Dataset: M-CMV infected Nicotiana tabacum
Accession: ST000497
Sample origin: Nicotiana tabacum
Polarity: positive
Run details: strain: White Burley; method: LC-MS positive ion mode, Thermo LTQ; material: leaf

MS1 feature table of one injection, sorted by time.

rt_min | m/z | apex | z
0.80 | 224.2 | 1.1e4 | -
0.80 | 184.1 | 3.0e4 | -
0.80 | 215.2 | 1.1e4 | -
0.81 | 242.1 | 2.8e4 | -
0.81 | 240.1 | 1.3e4 | -
0.81 | 302.0 | 1.1e4 | -
0.82 | 277.3 | 4.3e4 | -
0.82 | 522.1 | 1.2e4 | 1
0.82 | 331.3 | 1.1e4 | -
0.82 | 360.1 | 3.7e4 | -
0.82 | 269.1 | 2.1e4 | -
0.82 | 250.0 | 1.1e4 | -
0.83 | 543.4 | 1.2e4 | 1
0.83 | 445.2 | 9.8e3 | -
0.83 | 359.4 | 9.8e3 | -
0.84 | 246.3 | 3.2e4 | -
0.84 | 264.2 | 3.1e4 | 1
0.84 | 263.2 | 9.7e3 | -
0.85 | 244.3 | 5.7e4 | -
0.85 | 306.2 | 3.0e4 | -
0.85 | 380.0 | 1.5e4 | 1
0.85 | 477.4 | 1.1e4 | -
0.85 | 254.4 | 1.0e4 | -
0.86 | 272.2 | 4.9e4 | 1
0.86 | 182.1 | 3.7e4 | -
0.87 | 190.2 | 2.5e4 | -
0.87 | 206.1 | 3.4e4 | -
0.87 | 267.2 | 3.4e4 | -
0.87 | 464.0 | 1.2e4 | 1
0.87 | 501.4 | 1.0e4 | 1
0.88 | 157.0 | 2.9e4 | -
0.88 | 249.2 | 2.2e4 | -
0.88 | 293.2 | 1.9e4 | -
0.88 | 245.3 | 1.4e4 | -
0.88 | 419.9 | 1.0e4 | -
0.88 | 178.1 | 9.9e3 | -
0.89 | 437.0 | 2.5e4 | 1
0.89 | 203.1 | 2.1e4 | -
0.89 | 167.1 | 3.2e4 | -
0.89 | 325.1 | 1.5e4 | -
0.89 | 320.1 | 1.4e4 | -
0.90 | 340.2 | 3.0e4 | -
0.91 | 369.0 | 5.1e4 | -
0.91 | 271.0 | 1.5e4 | -
0.91 | 209.0 | 1.5e4 | -
0.91 | 132.2 | 2.9e4 | -
0.91 | 413.9 | 1.7e4 | 1
0.92 | 217.1 | 2.0e4 | -
0.93 | 303.1 | 2.1e4 | -
0.93 | 248.1 | 1.4e4 | -
0.93 | 197.2 | 1.2e4 | -
0.94 | 284.1 | 2.4e4 | -
0.94 | 266.0 | 1.3e4 | -
0.94 | 341.2 | 1.1e4 | -
0.94 | 395.2 | 3.4e4 | -
0.94 | 212.1 | 1.1e4 | -
0.95 | 396.0 | 3.5e4 | 1
0.95 | 361.3 | 1.4e4 | -
0.95 | 235.0 | 4.7e4 | -
0.95 | 191.0 | 2.2e4 | -
0.95 | 234.1 | 1.5e4 | -
0.96 | 258.2 | 2.3e4 | -
0.96 | 232.1 | 2.0e4 | -
0.96 | 477.5 | 1.4e4 | 1
0.97 | 220.2 | 4.7e4 | -
0.97 | 246.2 | 1.6e4 | -
0.97 | 233.2 | 1.6e4 | -
0.97 | 300.1 | 1.1e4 | -
0.97 | 446.2 | 1.9e4 | 1
0.97 | 782.5 | 1.1e4 | 1
0.97 | 158.2 | 1.0e4 | -
0.99 | 219.2 | 4.0e4 | -
1.00 | 174.1 | 1.5e4 | -
1.00 | 86.1 | 1.4e4 | -
1.01 | 346.1 | 1.6e4 | 1
1.01 | 513.4 | 1.2e4 | 1
1.03 | 189.1 | 1.8e4 | -
1.03 | 194.2 | 1.2e4 | -
1.04 | 91.0 | 3.1e4 | -
1.05 | 128.1 | 2.0e4 | -
1.05 | 87.0 | 2.0e4 | -
1.06 | 238.1 | 1.4e4 | -
1.06 | 427.0 | 3.8e4 | 1
1.06 | 296.9 | 2.4e4 | -
1.06 | 221.9 | 2.0e4 | -
1.07 | 317.5 | 2.0e4 | 1
1.07 | 245.2 | 1.4e4 | -
1.08 | 258.2 | 3.2e4 | -
1.08 | 243.0 | 2.8e4 | -
1.08 | 447.6 | 2.5e4 | -
1.09 | 284.1 | 1.5e4 | -
1.10 | 228.1 | 1.1e4 | -
1.11 | 358.2 | 1.9e4 | -
1.11 | 513.1 | 1.5e4 | -
1.11 | 451.1 | 1.4e4 | -
1.11 | 225.3 | 1.3e4 | -
1.11 | 510.0 | 4.1e4 | 1
1.11 | 662.1 | 3.5e4 | 1
1.11 | 169.0 | 3.5e4 | -
1.11 | 107.0 | 3.4e4 | -
1.11 | 414.8 | 2.8e4 | -
1.11 | 402.8 | 2.0e4 | -
1.11 | 175.1 | 1.8e4 | -
1.11 | 359.2 | 1.5e4 | -
1.11 | 449.1 | 1.1e4 | -
1.12 | 226.1 | 1.7e4 | -
1.12 | 449.0 | 1.7e4 | -
1.12 | 263.3 | 1.5e4 | -
1.12 | 303.4 | 1.0e4 | -
1.13 | 124.1 | 5.2e4 | -
1.14 | 411.4 | 3.4e4 | 1
1.14 | 114.0 | 3.4e4 | -
1.14 | 215.2 | 2.9e4 | -
1.14 | 431.3 | 1.8e4 | -
1.14 | 501.4 | 1.3e4 | 1
1.14 | 237.0 | 1.1e4 | -
1.14 | 229.2 | 2.7e4 | -
1.15 | 206.1 | 3.0e4 | -
1.15 | 344.2 | 1.6e4 | 1
1.15 | 231.3 | 1.1e4 | -
1.16 | 247.2 | 3.3e4 | 1
1.16 | 314.2 | 3.3e4 | -
1.16 | 286.1 | 1.6e4 | -
1.16 | 189.3 | 1.5e4 | -
1.16 | 624.2 | 1.2e4 | -
1.16 | 190.2 | 2.5e4 | -
1.16 | 235.9 | 2.5e4 | -
1.16 | 106.0 | 2.0e4 | -
1.16 | 441.8 | 1.3e4 | -
1.17 | 195.1 | 5.7e4 | -
1.17 | 589.1 | 3.3e4 | -
1.17 | 423.2 | 3.0e4 | -
1.17 | 440.3 | 2.7e4 | -
1.17 | 246.1 | 1.8e4 | -
1.17 | 442.2 | 1.3e4 | -
1.17 | 675.3 | 1.2e4 | -
1.18 | 123.1 | 5.2e4 | -
1.18 | 591.1 | 1.4e4 | -
1.18 | 209.2 | 1.2e4 | -
1.22 | 440.9 | 4.5e4 | -
1.22 | 223.1 | 2.4e4 | -
1.22 | 589.0 | 1.6e4 | -
1.22 | 224.1 | 1.5e4 | -
1.22 | 236.8 | 1.2e4 | -
1.23 | 914.5 | 1.2e4 | -
1.23 | 282.3 | 1.1e4 | -
1.23 | 323.8 | 3.0e4 | -
1.23 | 110.9 | 2.7e4 | -
1.24 | 80.2 | 1.6e4 | -
1.25 | 144.1 | 3.3e4 | -
1.25 | 513.5 | 2.9e4 | -
1.25 | 138.1 | 1.9e4 | -
1.26 | 522.2 | 1.2e4 | -
1.26 | 193.1 | 2.7e4 | -
1.26 | 501.5 | 1.6e4 | -
1.26 | 354.2 | 1.1e4 | -
1.27 | 402.4 | 2.6e4 | 1
1.27 | 352.2 | 2.4e4 | 1
1.27 | 309.1 | 1.6e4 | -
1.27 | 316.2 | 3.1e4 | -
1.27 | 438.0 | 2.8e4 | -
1.27 | 215.1 | 2.4e4 | -
1.27 | 172.1 | 2.4e4 | -
1.27 | 292.2 | 1.3e4 | -
1.28 | 237.1 | 1.4e4 | -
1.28 | 214.2 | 1.1e4 | -
1.29 | 246.2 | 2.4e4 | -
1.29 | 341.3 | 2.4e4 | -
1.29 | 160.1 | 1.9e4 | -
1.29 | 441.0 | 1.9e4 | -
1.29 | 344.2 | 1.8e4 | -
1.29 | 251.2 | 1.2e4 | -
1.29 | 346.3 | 1.0e4 | -
1.29 | 227.1 | 2.2e4 | -
1.30 | 340.8 | 2.8e4 | -
1.30 | 296.1 | 1.4e4 | -
1.30 | 111.0 | 1.2e4 | -
1.30 | 310.0 | 9.7e3 | -
1.31 | 513.4 | 3.2e4 | -
1.31 | 338.9 | 2.8e4 | -
1.31 | 358.1 | 2.5e4 | -
1.31 | 361.4 | 1.4e4 | 1
1.31 | 321.9 | 1.4e4 | -
1.31 | 887.5 | 1.1e4 | 1
1.31 | 233.2 | 9.6e3 | -
1.31 | 233.9 | 3.6e4 | -
1.31 | 206.1 | 2.6e4 | -
1.31 | 447.2 | 1.0e4 | -
1.32 | 107.0 | 3.7e4 | -
1.32 | 256.2 | 2.8e4 | -
1.32 | 320.3 | 9.8e3 | -
1.33 | 148.1 | 2.3e4 | -
1.33 | 259.2 | 2.0e4 | -
1.33 | 290.1 | 1.5e4 | -
1.33 | 221.2 | 1.5e4 | -
1.33 | 288.1 | 1.4e4 | -
1.33 | 611.3 | 1.2e4 | -
1.33 | 274.2 | 1.8e4 | 1
1.33 | 413.3 | 1.1e4 | -
1.33 | 214.2 | 1.0e4 | -
